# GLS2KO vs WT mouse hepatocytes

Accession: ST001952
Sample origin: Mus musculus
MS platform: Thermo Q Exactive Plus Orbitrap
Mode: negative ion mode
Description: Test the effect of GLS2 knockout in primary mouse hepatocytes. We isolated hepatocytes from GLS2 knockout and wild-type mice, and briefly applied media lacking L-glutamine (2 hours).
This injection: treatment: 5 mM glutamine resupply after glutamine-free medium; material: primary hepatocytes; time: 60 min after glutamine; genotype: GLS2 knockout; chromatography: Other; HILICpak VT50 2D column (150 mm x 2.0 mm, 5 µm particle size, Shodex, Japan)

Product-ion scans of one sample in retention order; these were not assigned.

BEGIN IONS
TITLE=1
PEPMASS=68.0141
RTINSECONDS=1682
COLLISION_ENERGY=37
68.0142 100
50.0034 81
END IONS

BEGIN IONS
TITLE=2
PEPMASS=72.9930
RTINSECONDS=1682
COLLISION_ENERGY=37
72.9931 100
52.1466 43
67.3470 41
END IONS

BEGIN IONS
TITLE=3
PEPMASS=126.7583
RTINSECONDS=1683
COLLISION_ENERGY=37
126.9048 100
127.0488 1
END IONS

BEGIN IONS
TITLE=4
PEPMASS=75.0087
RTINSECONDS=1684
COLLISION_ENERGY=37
75.0088 100
72.9931 7
END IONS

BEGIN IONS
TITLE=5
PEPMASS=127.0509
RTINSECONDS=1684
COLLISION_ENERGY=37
126.9051 100
END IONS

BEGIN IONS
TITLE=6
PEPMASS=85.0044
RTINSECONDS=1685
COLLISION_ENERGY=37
85.0044 100
57.9934 7
77.0473 1
END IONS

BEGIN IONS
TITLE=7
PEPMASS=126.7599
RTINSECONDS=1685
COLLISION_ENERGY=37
126.9051 100
END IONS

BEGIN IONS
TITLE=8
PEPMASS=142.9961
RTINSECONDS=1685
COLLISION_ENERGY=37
75.0089 100
57.9091 9
END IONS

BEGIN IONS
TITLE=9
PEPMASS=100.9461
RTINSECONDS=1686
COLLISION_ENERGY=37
100.9461 100
84.9512 4
END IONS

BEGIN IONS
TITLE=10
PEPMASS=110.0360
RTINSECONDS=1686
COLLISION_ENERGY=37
72.3548 100
95.8254 46
END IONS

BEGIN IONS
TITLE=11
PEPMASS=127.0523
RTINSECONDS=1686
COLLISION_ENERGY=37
126.9051 100
END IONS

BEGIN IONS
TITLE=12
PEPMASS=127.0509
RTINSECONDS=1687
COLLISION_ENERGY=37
126.9051 100
127.0483 1
END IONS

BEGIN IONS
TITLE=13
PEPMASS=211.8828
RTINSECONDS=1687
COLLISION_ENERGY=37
126.9051 100
211.8830 13
100.9859 3
100.0916 2
END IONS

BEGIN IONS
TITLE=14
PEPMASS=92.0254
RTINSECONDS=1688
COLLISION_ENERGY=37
65.0145 100
92.0255 20
END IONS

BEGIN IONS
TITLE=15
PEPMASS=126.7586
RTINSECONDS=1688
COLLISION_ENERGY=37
126.9051 100
END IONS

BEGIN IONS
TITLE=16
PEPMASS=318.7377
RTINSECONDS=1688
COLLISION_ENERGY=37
318.7379 100
126.9051 26
240.2081 2
66.9864 2
END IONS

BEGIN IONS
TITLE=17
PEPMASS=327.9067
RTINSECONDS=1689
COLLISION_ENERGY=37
126.9049 100
254.8169 1
END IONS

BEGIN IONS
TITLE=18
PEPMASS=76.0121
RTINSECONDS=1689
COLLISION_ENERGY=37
76.0120 100
72.7359 16
69.4578 11
END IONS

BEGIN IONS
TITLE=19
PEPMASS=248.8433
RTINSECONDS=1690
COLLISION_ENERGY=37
98.9491 100
248.8435 18
126.9050 10
112.9858 2
END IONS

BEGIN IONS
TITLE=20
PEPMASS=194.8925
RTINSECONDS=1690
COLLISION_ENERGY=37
126.9050 100
194.8924 3
END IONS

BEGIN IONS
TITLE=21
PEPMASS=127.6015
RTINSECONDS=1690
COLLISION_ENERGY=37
85.0284 100
105.8569 84
END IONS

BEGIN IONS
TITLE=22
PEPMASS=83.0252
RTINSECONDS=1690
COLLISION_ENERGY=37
83.0251 100
72.3365 5
72.3402 3
69.5561 3
55.7294 2
58.3618 2
END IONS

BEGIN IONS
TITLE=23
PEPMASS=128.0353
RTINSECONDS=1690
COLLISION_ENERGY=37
128.0355 100
72.3200 17
72.3239 13
99.7162 12
65.0014 10
56.8678 10
72.6127 10
END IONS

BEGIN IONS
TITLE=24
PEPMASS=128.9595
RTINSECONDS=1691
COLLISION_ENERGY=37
60.0329 100
107.1496 99
73.6934 96
55.6347 89
END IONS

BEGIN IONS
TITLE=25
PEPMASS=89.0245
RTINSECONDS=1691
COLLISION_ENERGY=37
89.0246 100
72.0784 12
75.4014 6
61.6298 6
END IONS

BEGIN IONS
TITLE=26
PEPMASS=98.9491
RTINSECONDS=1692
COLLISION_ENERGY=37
98.9491 100
82.9542 4
END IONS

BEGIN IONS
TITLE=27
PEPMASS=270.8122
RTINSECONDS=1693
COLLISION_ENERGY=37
126.9051 100
72.8146 2
77.5883 1
175.6190 1
74.5748 1
145.5694 1
152.2529 1
100.4403 1
51.3630 1
END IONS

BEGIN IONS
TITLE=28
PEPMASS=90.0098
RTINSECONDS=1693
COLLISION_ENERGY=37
90.0097 100
END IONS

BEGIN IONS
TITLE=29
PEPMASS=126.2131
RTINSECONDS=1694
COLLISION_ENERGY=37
126.2125 100
73.0430 23
101.5085 18
52.6136 18
58.3038 18
END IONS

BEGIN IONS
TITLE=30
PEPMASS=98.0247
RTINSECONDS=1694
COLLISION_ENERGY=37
98.0246 100
53.2177 65
END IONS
